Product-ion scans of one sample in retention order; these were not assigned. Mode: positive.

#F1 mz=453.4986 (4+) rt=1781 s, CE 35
423.978 59
437.311 47
438.293 29
441.770 34
493.599 25
531.351 32
532.535 83
554.980 100
561.015 96
697.280 24

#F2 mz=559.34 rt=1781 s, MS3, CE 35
469.986 3
523.352 13
531.418 3
541.346 100

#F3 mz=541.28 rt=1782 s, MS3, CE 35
327.171 5
345.182 8
394.128 5
412.205 6
452.291 6
470.056 7
495.473 6
505.271 13
513.381 28
523.271 100

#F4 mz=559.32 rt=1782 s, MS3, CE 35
345.145 2
375.203 2
470.197 3
513.286 2
523.246 11
531.281 5
541.309 100

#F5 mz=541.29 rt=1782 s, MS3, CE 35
327.285 5
355.160 7
410.270 5
452.278 9
470.184 7
495.264 7
496.303 5
505.289 9
513.296 35
523.247 100

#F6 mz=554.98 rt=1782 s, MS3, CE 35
460.142 8
473.305 5
479.006 36
493.687 100
497.805 4
521.038 4
540.218 54

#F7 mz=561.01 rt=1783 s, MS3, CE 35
217.172 3
454.330 3
460.144 6
493.473 6
494.182 5
499.590 100
500.306 6
501.318 2
540.134 4
541.067 6

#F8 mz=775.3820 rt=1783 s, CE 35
345.262 3
470.268 3
490.359 6
513.290 5
523.262 21
531.362 7
541.371 91
559.279 100
561.342 14
757.446 9

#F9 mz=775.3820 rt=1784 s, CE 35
490.134 5
523.318 15
524.343 5
531.323 7
541.274 77
542.308 23
559.283 100
560.296 25
561.324 13
757.377 9

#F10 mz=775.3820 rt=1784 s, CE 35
524.342 13
525.339 13
541.311 38
542.310 82
543.334 86
559.304 43
560.275 94
561.286 100
563.289 16
759.402 16

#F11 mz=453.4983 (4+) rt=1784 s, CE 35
423.990 61
437.243 53
438.227 44
493.620 23
531.324 35
532.648 72
555.015 89
560.919 100
640.723 29
732.771 23

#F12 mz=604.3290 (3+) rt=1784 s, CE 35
499.484 10
565.003 10
584.104 22
640.547 14
641.151 9
748.428 35
749.194 35
798.286 100
799.110 16
805.232 9

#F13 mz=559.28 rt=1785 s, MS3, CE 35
345.293 3
470.007 2
523.379 13
531.419 6
541.312 100

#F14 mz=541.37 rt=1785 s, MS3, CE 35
327.329 5
345.118 7
355.096 6
428.254 8
470.203 6
495.249 10
505.219 10
513.439 24
523.295 100
524.253 6

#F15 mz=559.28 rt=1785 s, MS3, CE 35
345.113 2
523.301 12
531.376 6
541.298 100

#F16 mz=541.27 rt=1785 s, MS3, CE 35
327.112 4
345.201 6
428.246 5
452.116 7
470.114 8
495.342 8
505.298 10
513.338 32
523.266 100
524.305 6

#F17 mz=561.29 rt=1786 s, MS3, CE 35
376.208 2
430.473 2
453.761 2
499.320 2
515.675 4
525.229 9
533.279 5
541.269 5
542.448 24
543.291 100

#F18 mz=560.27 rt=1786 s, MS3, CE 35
345.300 2
453.257 3
471.406 6
497.601 2
507.457 2
524.239 10
532.327 5
541.641 38
542.401 100

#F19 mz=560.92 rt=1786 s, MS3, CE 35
422.174 5
479.067 3
493.560 9
494.173 4
495.216 4
499.567 100
501.089 2
509.442 2
521.345 2
523.295 2

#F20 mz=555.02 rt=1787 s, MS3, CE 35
450.422 3
459.967 12
478.862 47
479.750 7
493.528 100
540.354 75
541.238 2

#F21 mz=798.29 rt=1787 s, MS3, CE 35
511.410 3
613.803 4
622.786 5
626.464 3
631.944 11
640.655 100
641.558 3
696.984 7
697.669 4
789.472 7

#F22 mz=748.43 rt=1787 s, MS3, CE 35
217.283 5
591.951 4
596.770 5
631.778 22
632.678 12
640.651 100
641.362 8
651.971 8
689.078 16
718.083 4

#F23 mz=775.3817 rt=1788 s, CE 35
345.165 4
452.166 3
490.261 6
513.272 6
523.304 20
531.348 8
541.330 100
559.273 99
561.387 16
757.392 10

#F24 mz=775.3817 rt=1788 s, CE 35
490.323 5
523.277 16
531.333 7
541.340 82
542.288 18
559.294 100
560.304 17
561.290 14
757.363 9
758.475 3

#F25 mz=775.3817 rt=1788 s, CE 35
524.347 19
525.341 13
541.317 31
542.320 65
543.368 87
559.296 33
560.337 84
561.305 100
562.367 11
759.414 16

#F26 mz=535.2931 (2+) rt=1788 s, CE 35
361.270 14
379.299 59
517.738 11
526.573 59
691.428 100
692.437 25
694.521 12
822.496 20
823.605 11
923.615 24

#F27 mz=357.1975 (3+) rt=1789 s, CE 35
308.294 2
336.165 2
337.238 5
339.984 13
345.607 100
379.327 2
411.887 3
431.902 4
453.513 4
462.471 18

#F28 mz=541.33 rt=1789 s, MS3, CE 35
274.169 5
345.116 9
357.038 6
428.206 10
452.268 11
470.271 7
505.374 13
513.348 37
523.289 100
524.316 5

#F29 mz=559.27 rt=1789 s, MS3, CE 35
375.173 2
513.400 3
523.268 11
531.309 4
541.390 100

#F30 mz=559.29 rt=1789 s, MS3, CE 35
345.179 3
470.259 3
513.162 3
523.272 11
531.394 5
541.376 100

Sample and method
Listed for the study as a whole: food metagenome, blank sample
Acquired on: LTQ-FT (Thermo Fisher Scientific)
Sample: food: Yogurt; organism: food metagenome
Study: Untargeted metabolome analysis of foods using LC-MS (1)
